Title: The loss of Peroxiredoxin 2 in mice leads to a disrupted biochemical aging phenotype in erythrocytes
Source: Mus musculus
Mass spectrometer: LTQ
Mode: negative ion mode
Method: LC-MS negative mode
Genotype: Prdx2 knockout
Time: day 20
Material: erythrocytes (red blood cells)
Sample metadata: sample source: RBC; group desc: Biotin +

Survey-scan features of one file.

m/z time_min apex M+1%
648.1 0.71 2.4e4 -
678.9 0.71 2.4e4 -
661.7 0.71 2.1e4 -
854.2 0.71 2.1e4 -
636.8 0.71 2.1e4 -
755.9 0.71 2.1e4 -
510.9 0.71 2.1e4 -
656.7 0.71 2.0e4 -
437.7 0.71 1.9e4 -
629.5 0.71 1.9e4 -
732.9 0.71 1.9e4 -
669.7 0.71 1.9e4 -
537.6 0.71 1.8e4 -
640.7 0.71 1.8e4 -
553.8 0.71 1.8e4 -
416.8 0.71 1.8e4 -
574.0 0.71 1.7e4 -
268.0 0.72 3.9e4 -
594.9 0.72 3.4e4 -
391.8 0.72 2.8e4 -
781.5 0.72 2.8e4 -
452.9 0.72 2.5e4 -
712.8 0.72 2.4e4 -
579.0 0.72 2.4e4 -
708.0 0.72 2.3e4 -
553.5 0.72 2.1e4 -
429.7 0.72 2.1e4 -
371.9 0.72 1.9e4 -
413.1 0.72 1.9e4 -
765.9 0.72 1.8e4 -
808.4 0.72 1.8e4 -
167.1 0.72 1.7e4 -
729.4 0.72 1.7e4 -
714.7 0.72 1.7e4 -
746.6 0.72 1.7e4 -
705.4 0.72 1.6e4 -
625.9 0.72 1.6e4 -
591.6 0.73 3.0e4 -
385.8 0.73 2.6e4 -
407.8 0.73 2.2e4 -
719.8 0.73 2.1e4 -
739.1 0.73 2.1e4 -
721.9 0.73 2.1e4 -
677.9 0.73 1.9e4 -
593.5 0.73 1.8e4 -
724.1 0.73 1.8e4 -
368.8 0.73 2.3e4 -
163.0 0.74 2.3e4 -
306.1 0.76 2.7e5 16
344.2 0.76 3.5e4 -
130.1 0.77 2.4e4 -
355.1 0.78 3.7e4 22
346.1 0.78 6.8e4 14
149.0 0.82 2.1e4 -
113.1 0.83 2.5e4 -
288.1 0.89 3.6e4 13
151.1 1.12 3.5e5 7
196.9 1.12 2.7e4 12
455.0 1.19 2.3e4 26
135.1 1.21 3.4e4 -
168.0 1.28 7.6e4 12
661.8 1.32 1.2e6 24
133.2 1.41 8.0e5 8
178.9 1.41 7.2e4 10
194.8 1.41 2.3e4 14
224.1 1.44 2.1e4 24
138.1 1.52 6.9e4 -
122.3 1.63 1.8e4 -
435.0 1.79 2.8e4 23
193.1 1.84 1.8e4 -
240.1 1.89 4.1e4 16
172.2 1.90 5.6e5 10
171.4 1.90 6.0e4 -
218.0 1.90 3.0e4 21
208.1 2.14 1.7e6 12
253.9 2.14 1.8e5 -
624.8 2.14 2.5e4 -
417.0 2.15 2.7e5 28
625.8 2.15 6.3e4 11
253.2 2.15 4.0e4 -
359.1 2.20 2.0e4 19
122.9 2.66 7.0e4 -
178.1 2.77 1.7e4 -
213.0 2.87 8.2e4 7
274.8 2.87 5.6e4 5
198.1 2.90 2.6e6 9
200.1 2.90 8.1e5 11
396.8 2.90 1.6e5 36
259.7 2.90 6.6e4 -
245.8 2.90 3.7e4 17
261.7 2.90 2.5e4 16
234.0 2.90 2.0e4 -
243.2 2.90 1.9e4 -
243.8 2.91 1.1e5 17
398.8 2.91 8.7e4 22
419.1 2.91 1.7e4 30
226.1 3.09 1.9e4 -
242.0 3.13 4.4e5 13
244.0 3.13 4.2e5 10
486.7 3.13 4.7e4 20
484.6 3.13 2.3e4 -
488.7 3.13 2.1e4 25
287.7 3.13 2.0e4 -
289.8 3.13 1.7e4 21
462.2 3.13 1.7e4 17
143.2 3.66 3.5e4 -
281.2 3.82 4.4e4 23
150.1 3.95 1.7e4 -
106.5 4.00 2.9e4 -
158.3 4.05 3.8e6 8
204.1 4.05 6.5e4 12
203.2 4.05 1.9e4 -
220.0 4.05 1.6e4 23
157.4 4.06 6.2e5 -
156.5 4.06 7.8e4 -
219.3 4.06 1.8e4 -
143.2 4.10 1.2e5 11
604.1 4.11 1.7e4 30
106.4 4.27 3.4e4 -
512.2 4.37 1.7e4 33
229.0 4.39 2.6e4 20
211.1 4.56 2.8e4 -
157.2 4.60 9.4e4 -
293.1 4.66 1.8e5 19
243.2 4.69 3.3e5 14
288.9 4.69 1.9e4 18
145.0 4.70 5.1e4 -
305.2 4.73 4.5e4 22
424.8 4.81 1.0e5 -
362.9 4.81 4.3e4 -
311.1 4.81 3.2e4 25
313.1 4.85 4.0e4 17
190.3 4.93 6.5e6 10
189.5 4.93 1.7e6 -
188.5 4.93 2.1e5 -
236.1 4.93 1.1e5 18
381.1 4.93 4.3e4 19
235.1 4.93 2.8e4 -
257.3 4.94 2.6e4 22
171.2 4.96 6.7e4 -
297.2 4.97 7.5e4 16
645.1 5.01 2.5e4 36
339.3 5.02 2.3e4 26
474.7 5.02 7.8e4 10
412.8 5.02 3.7e4 -
257.2 5.05 2.8e4 21
211.1 5.06 2.4e4 -
279.2 5.07 8.1e4 17
271.2 5.07 5.8e4 17
291.9 5.07 1.9e4 -
316.2 5.08 1.9e4 -
339.2 5.09 9.0e4 -
377.7 5.11 4.5e4 19
330.5 5.11 1.7e4 -
338.2 5.12 3.4e4 -
341.1 5.12 2.2e4 -
335.1 5.12 1.7e4 -
277.2 5.12 7.1e5 19
338.7 5.12 3.1e5 17
194.1 5.12 4.3e4 22
310.3 5.14 6.4e4 -
149.2 5.14 4.9e4 -
353.3 5.14 1.7e4 -
249.2 5.14 3.6e5 16
311.9 5.14 5.2e4 -
263.2 5.14 3.0e4 -
317.5 5.14 2.8e4 -
301.0 5.14 2.4e4 28
742.2 5.15 5.8e4 43
362.8 5.16 3.8e4 -
317.2 5.17 3.5e5 -
367.3 5.17 6.7e4 22
290.2 5.19 1.8e4 -
355.2 5.19 2.6e4 31
402.2 5.20 3.3e4 -
241.2 5.20 2.1e4 -
222.4 5.21 3.2e4 -
381.3 5.21 3.3e5 23
222.3 5.21 1.9e4 -
199.2 5.22 3.8e5 15
330.6 5.22 2.9e4 -
235.2 5.23 1.9e4 -
646.1 5.24 2.0e5 38
632.1 5.24 3.4e4 -
359.2 5.24 2.9e4 -
322.5 5.24 1.6e4 -
456.7 5.25 4.8e5 24
455.7 5.25 1.5e5 -
412.8 5.25 1.4e5 24
395.3 5.25 4.4e4 43
826.9 5.25 2.6e4 -
443.7 5.25 2.5e4 -
444.4 5.25 2.3e4 -
473.3 5.25 2.0e4 -
454.3 5.25 1.9e4 -
397.3 5.26 3.1e4 -
478.0 5.26 3.1e4 29
417.1 5.26 2.9e4 -
453.2 5.26 2.8e4 -
326.4 5.26 2.3e4 -
474.4 5.26 2.1e4 -
480.1 5.26 1.6e4 -
265.2 5.26 3.5e4 22
418.5 5.26 3.2e4 -
358.3 5.26 3.1e4 -
357.1 5.26 2.7e4 -
163.2 5.26 1.8e4 -
419.3 5.26 1.7e4 -
297.3 5.27 1.0e5 23
296.3 5.27 6.6e4 -
225.2 5.27 4.6e4 24
227.2 5.27 3.8e4 -
250.4 5.27 2.8e4 -
295.3 5.27 2.3e4 -
238.4 5.28 2.0e4 -
325.9 5.28 3.7e4 -
648.5 5.28 1.7e4 -
213.2 5.29 2.9e7 14
426.9 5.29 1.6e6 22
258.9 5.29 6.6e5 13
426.3 5.29 4.7e5 -
328.3 5.29 3.6e4 -
131.1 5.29 2.4e4 -
515.4 5.29 2.0e4 -
272.7 5.29 1.9e4 -
501.2 5.29 1.8e4 -
439.4 5.29 1.7e4 -
222.3 5.29 1.7e4 -
338.9 5.30 2.0e5 -
310.3 5.30 6.6e4 -
447.4 5.30 4.3e4 -
387.1 5.30 2.8e4 34
274.2 5.30 2.6e4 -
363.4 5.30 1.8e4 -
299.3 5.31 1.5e5 -
399.0 5.31 4.7e4 -
341.1 5.31 2.6e4 -
460.4 5.31 2.2e4 -
400.2 5.31 2.2e4 -
398.3 5.31 2.0e4 -
267.3 5.31 1.8e4 -
547.5 5.31 1.7e4 -
359.2 5.31 6.2e4 40
383.1 5.31 3.6e4 -
384.2 5.31 2.2e4 -
385.1 5.32 1.1e5 30
409.3 5.32 8.3e4 23
456.4 5.32 2.4e4 -
233.3 5.32 1.8e4 -
311.2 5.32 2.1e5 20
372.8 5.32 9.1e4 23
429.2 5.32 3.1e4 -
475.4 5.32 1.9e4 -
324.4 5.33 4.8e4 -
512.9 5.33 1.9e4 -
421.2 5.34 6.4e4 38
258.4 5.34 1.9e4 -
254.4 5.34 1.3e7 15
253.5 5.34 4.5e6 -
509.3 5.34 4.9e5 24
508.3 5.34 3.4e5 -
300.2 5.34 2.8e5 -
298.3 5.34 4.0e4 -
505.5 5.34 3.7e4 -
468.3 5.34 3.4e4 25
321.2 5.34 2.9e4 -
239.3 5.34 2.9e4 -
159.1 5.34 2.5e4 -
314.1 5.34 2.3e4 -
315.1 5.34 2.2e4 -
473.4 5.34 1.9e4 -
451.3 5.34 1.8e4 -
252.6 5.35 9.3e5 -
251.5 5.35 1.8e5 -
507.4 5.35 1.3e5 -
299.2 5.35 1.3e5 -
482.1 5.35 5.8e4 34
250.6 5.35 4.9e4 -
506.4 5.35 4.0e4 -
352.2 5.35 3.7e4 -
481.2 5.35 3.3e4 -
273.1 5.35 2.9e4 -
355.2 5.35 2.7e4 33
859.0 5.35 2.4e4 -
150.2 5.35 2.0e4 -
249.3 5.35 1.8e4 -
227.2 5.36 1.6e6 15
291.2 5.36 1.6e5 22
354.0 5.36 3.5e4 -
860.2 5.36 2.1e4 -
455.2 5.36 2.3e4 -
497.3 5.36 1.8e4 39
301.2 5.37 2.5e5 -
277.2 5.37 2.3e5 18
151.1 5.37 2.7e4 -
248.2 5.37 2.4e4 -
373.4 5.37 1.8e4 -
325.3 5.37 2.7e5 19
386.8 5.38 8.2e4 22
568.2 5.38 3.7e4 -
354.8 5.38 1.8e4 -
437.4 5.38 1.8e4 -
544.2 5.39 1.2e5 25
293.3 5.39 2.5e4 -
453.4 5.39 1.6e4 -
253.3 5.40 5.4e5 -
429.4 5.40 4.5e4 30
287.0 5.40 2.9e4 -
368.6 5.40 2.0e4 -
305.3 5.40 9.3e4 23
366.8 5.40 8.5e4 -
271.4 5.40 6.9e4 26
269.3 5.40 6.3e4 -
302.5 5.40 5.8e4 -
398.8 5.40 2.5e4 -
175.1 5.40 2.4e4 -
407.1 5.40 1.9e4 -
270.4 5.41 4.5e4 -
404.4 5.41 3.3e4 -
241.3 5.42 8.9e5 16
327.3 5.42 1.0e5 32
372.9 5.42 2.3e4 -
400.1 5.42 1.8e4 -
481.3 5.42 4.2e5 30
343.3 5.42 4.5e4 31
394.3 5.42 3.0e4 -
395.3 5.42 2.2e4 -
499.4 5.42 2.2e4 -
279.3 5.43 8.5e5 17
303.3 5.43 8.2e5 22
339.2 5.43 1.5e5 21
346.4 5.43 8.2e4 -
348.9 5.43 5.2e4 14
349.4 5.43 2.7e4 26
396.3 5.43 2.7e4 -
315.1 5.44 2.7e4 -
324.5 5.44 2.5e4 -
439.3 5.44 2.4e4 -
330.7 5.44 6.5e4 -
471.3 5.45 4.5e4 26
267.3 5.45 9.1e4 23
289.0 5.45 4.7e4 -
347.4 5.45 3.2e4 30
378.3 5.45 2.7e4 -
329.3 5.46 6.5e4 -
380.7 5.46 3.3e4 -
399.2 5.46 1.7e4 -
489.3 5.47 2.7e5 33
332.4 5.47 6.2e4 -
355.4 5.47 1.8e4 -
286.5 5.47 9.7e5 16
285.5 5.47 2.3e5 -
284.4 5.47 6.2e4 -
221.2 5.47 5.6e4 19
522.2 5.47 4.3e4 25
229.3 5.47 4.1e4 -
454.5 5.47 1.6e4 -
305.4 5.48 9.0e4 21
375.1 5.48 1.9e4 -
848.2 5.48 1.8e4 46
374.2 5.48 1.7e4 -
255.3 5.48 1.1e7 15
473.3 5.48 1.2e6 30
300.9 5.48 2.8e5 20
858.5 5.48 4.7e4 -
198.1 5.48 4.0e4 -
876.9 5.48 3.0e4 -
804.7 5.48 2.1e4 -
534.6 5.49 2.5e5 -
333.4 5.49 2.7e4 -
859.6 5.50 5.4e4 -
381.5 5.50 2.8e4 -
184.1 5.50 2.3e4 -
232.3 5.51 1.6e5 16
243.3 5.51 2.5e4 -
808.4 5.51 2.1e5 41
857.6 5.51 2.9e4 -
562.7 5.51 2.3e4 44
259.0 5.51 2.0e4 -
281.3 5.52 1.5e6 17
403.4 5.52 7.6e4 -
326.9 5.52 6.7e4 22
759.6 5.52 5.3e4 58
518.5 5.52 2.8e4 42
106.1 5.52 2.6e4 -
396.5 5.52 2.0e4 -
489.3 5.52 1.9e4 -
372.9 5.52 1.7e4 -
356.3 5.52 1.6e4 -
351.3 5.53 1.6e5 33
446.4 5.53 6.3e4 -
380.4 5.53 2.4e4 -
269.3 5.53 3.5e5 20
331.3 5.53 2.2e5 -
359.3 5.53 2.6e4 -
459.4 5.53 2.4e4 47
620.6 5.53 2.4e4 -
405.5 5.53 2.1e4 -
246.3 5.54 4.1e4 25
299.4 5.54 3.0e4 -
